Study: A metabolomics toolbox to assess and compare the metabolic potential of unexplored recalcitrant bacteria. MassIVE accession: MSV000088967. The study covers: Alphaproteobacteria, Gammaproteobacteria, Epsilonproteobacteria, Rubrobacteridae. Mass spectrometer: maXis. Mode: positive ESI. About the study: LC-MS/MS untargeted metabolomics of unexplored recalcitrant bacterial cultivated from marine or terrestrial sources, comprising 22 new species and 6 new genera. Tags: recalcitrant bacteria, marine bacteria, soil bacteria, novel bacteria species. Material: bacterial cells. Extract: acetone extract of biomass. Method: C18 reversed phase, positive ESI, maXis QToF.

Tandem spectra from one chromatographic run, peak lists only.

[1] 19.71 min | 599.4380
<m_z>151.0843 321.2152 322.2176 401.3143 599.4388</m_z>
<height>1 29 4 1 100</height>

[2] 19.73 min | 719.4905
<m_z>577.5198 578.5214 717.4702 719.4911</m_z>
<height>3 1 1 100</height>

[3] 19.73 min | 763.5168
<m_z>763.5177</m_z>
<height>100</height>

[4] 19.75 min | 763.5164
<m_z>507.2788 763.5175</m_z>
<height>1 100</height>

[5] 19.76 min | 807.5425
<m_z>551.3038 807.5438</m_z>
<height>1 100</height>

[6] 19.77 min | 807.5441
<m_z>551.3030 807.5433</m_z>
<height>1 100</height>

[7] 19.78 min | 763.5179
<m_z>507.2770 763.5169</m_z>
<height>1 100</height>

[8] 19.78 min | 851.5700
<m_z>595.3293 851.5696</m_z>
<height>1 100</height>

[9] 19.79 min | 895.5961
<m_z>639.3560 895.5957</m_z>
<height>1 100</height>

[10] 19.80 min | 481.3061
<m_z>89.0599 133.0858 283.2639 284.2655 481.3058</m_z>
<height>1 1 4 1 100</height>

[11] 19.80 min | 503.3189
<m_z>89.0592 283.2633 284.2663 503.3188</m_z>
<height>1 4 1 100</height>

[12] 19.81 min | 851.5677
<m_z>595.3291 851.5687</m_z>
<height>1 100</height>

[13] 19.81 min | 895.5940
<m_z>639.3542 895.5957</m_z>
<height>1 100</height>

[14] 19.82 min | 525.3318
<m_z>89.0597 283.2638 284.2661 523.3185 525.3328</m_z>
<height>1 5 1 1 100</height>

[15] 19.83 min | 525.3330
<m_z>89.0599 283.2636 284.2673 525.3321</m_z>
<height>1 5 1 100</height>

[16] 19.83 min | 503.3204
<m_z>283.2640 284.2674 503.3197</m_z>
<height>4 1 100</height>

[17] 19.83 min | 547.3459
<m_z>89.0594 283.2637 284.2673 547.3459</m_z>
<height>1 5 1 100</height>

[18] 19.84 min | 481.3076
<m_z>89.0596 133.0863 283.2635 284.2676 481.3065</m_z>
<height>1 1 3 1 100</height>

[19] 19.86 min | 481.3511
<m_z>283.2635 481.3505</m_z>
<height>1 100</height>

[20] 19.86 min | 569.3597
<m_z>226.9512 283.2641 284.2682 503.3202 569.3588</m_z>
<height>1 5 1 1 100</height>

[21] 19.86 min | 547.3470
<m_z>195.0033 283.2642 284.2673 309.2789 545.4019 547.3459</m_z>
<height>3 4 1 1 1 100</height>

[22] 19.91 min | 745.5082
<m_z>463.2524 745.5082</m_z>
<height>1 100</height>

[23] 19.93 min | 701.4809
<m_z>419.2249 701.4824</m_z>
<height>1 100</height>

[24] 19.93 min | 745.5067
<m_z>463.2521 535.2727 745.5082</m_z>
<height>1 1 100</height>

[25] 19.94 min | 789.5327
<m_z>507.2777 579.2984 789.5339</m_z>
<height>1 1 100</height>

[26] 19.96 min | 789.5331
<m_z>507.2776 579.2983 789.5341</m_z>
<height>1 1 100</height>

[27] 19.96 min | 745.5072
<m_z>463.2515 535.2729 745.5083</m_z>
<height>1 1 100</height>

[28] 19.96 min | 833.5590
<m_z>551.3040 623.3250 637.3419 833.5608</m_z>
<height>2 1 1 100</height>

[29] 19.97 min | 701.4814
<m_z>701.4822 701.8486</m_z>
<height>100 1</height>

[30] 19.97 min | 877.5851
<m_z>595.3306 667.3507 681.3669 877.5863</m_z>
<height>2 1 1 100</height>

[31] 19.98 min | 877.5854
<m_z>595.3300 596.3338 667.3508 681.3667 877.5866</m_z>
<height>2 1 1 1 100</height>

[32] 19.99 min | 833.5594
<m_z>551.3044 623.3244 833.5600</m_z>
<height>1 1 100</height>

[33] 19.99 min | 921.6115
<m_z>639.3562 640.3591 711.3765 725.3915 921.6116</m_z>
<height>2 1 1 1 100</height>

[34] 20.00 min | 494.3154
<m_z>89.0597 133.0860 177.1124 309.2794 310.2830 494.3141</m_z>
<height>2 2 1 9 2 100</height>

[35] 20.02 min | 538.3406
<m_z>89.0595 133.0859 177.1122 309.2792 310.2826 538.3406</m_z>
<height>1 1 1 6 2 100</height>

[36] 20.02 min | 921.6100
<m_z>639.3560 711.3771 921.6123</m_z>
<height>1 1 100</height>

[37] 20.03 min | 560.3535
<m_z>89.0597 133.0860 309.2793 310.2826 560.3530</m_z>
<height>1 1 6 1 100</height>

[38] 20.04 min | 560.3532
<m_z>89.0598 133.0862 309.2793 310.2828 560.3530</m_z>
<height>1 1 6 1 100</height>

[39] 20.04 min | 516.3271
<m_z>89.0599 133.0861 309.2795 310.2831 516.3274</m_z>
<height>1 1 6 1 100</height>

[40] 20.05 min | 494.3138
<m_z>89.0598 133.0859 309.2797 310.2830 494.3147</m_z>
<height>1 1 6 1 100</height>

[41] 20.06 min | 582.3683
<m_z>89.0601 133.0864 309.2803 310.2833 582.3672</m_z>
<height>1 1 6 2 100</height>

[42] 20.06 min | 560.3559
<m_z>89.0601 133.0865 309.2798 310.2834 560.3541</m_z>
<height>1 1 5 1 100</height>

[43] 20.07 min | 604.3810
<m_z>89.0596 133.0860 309.2795 310.2827 538.3396 604.3794</m_z>
<height>1 1 5 1 1 100</height>

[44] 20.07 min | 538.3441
<m_z>89.0596 133.0860 309.2794 310.2826 538.3405</m_z>
<height>1 1 4 1 100</height>

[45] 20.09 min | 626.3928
<m_z>89.0598 133.0858 309.2793 310.2816 560.3533 560.8544 626.3931</m_z>
<height>1 1 4 1 1 1 100</height>

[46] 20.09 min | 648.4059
<m_z>89.0595 309.2791 310.2828 582.3660 582.8703 648.4061</m_z>
<height>1 4 1 2 1 100</height>

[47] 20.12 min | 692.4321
<m_z>309.2794 626.3939 626.8964 692.4320</m_z>
<height>3 3 3 100</height>

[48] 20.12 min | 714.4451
<m_z>309.2790 577.5176 648.4043 648.9084 714.4455</m_z>
<height>3 6 4 4 100</height>

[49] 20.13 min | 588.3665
<m_z>283.2645 309.2791 588.3665</m_z>
<height>2 3 100</height>

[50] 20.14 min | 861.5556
<m_z>859.5687 861.5554</m_z>
<height>4 100</height>

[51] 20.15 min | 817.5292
<m_z>815.5463 817.5300</m_z>
<height>2 100</height>

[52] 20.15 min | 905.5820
<m_z>226.9521 420.2159 702.4706 703.4774 903.5994 905.5816</m_z>
<height>2 3 6 2 3 100</height>

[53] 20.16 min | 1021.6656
<m_z>765.4240 1019.6498 1021.6660</m_z>
<height>2 3 100</height>

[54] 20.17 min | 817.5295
<m_z>815.5471 817.5297</m_z>
<height>1 100</height>

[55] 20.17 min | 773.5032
<m_z>569.2846 703.4752 704.4742 773.5035</m_z>
<height>1 2 1 100</height>

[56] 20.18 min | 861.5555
<m_z>859.5635 861.5558</m_z>
<height>2 100</height>

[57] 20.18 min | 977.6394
<m_z>199.1325 975.6223 977.6400</m_z>
<height>2 2 100</height>

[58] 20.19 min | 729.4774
<m_z>589.5200 590.5240 729.4773</m_z>
<height>3 1 100</height>

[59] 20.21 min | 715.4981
<m_z>156.0334 577.5187 578.5254 713.4420 713.9462 715.4979</m_z>
<height>4 22 4 6 4 100</height>

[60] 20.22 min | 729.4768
<m_z>589.5204 590.5227 729.4771</m_z>
<height>3 1 100</height>
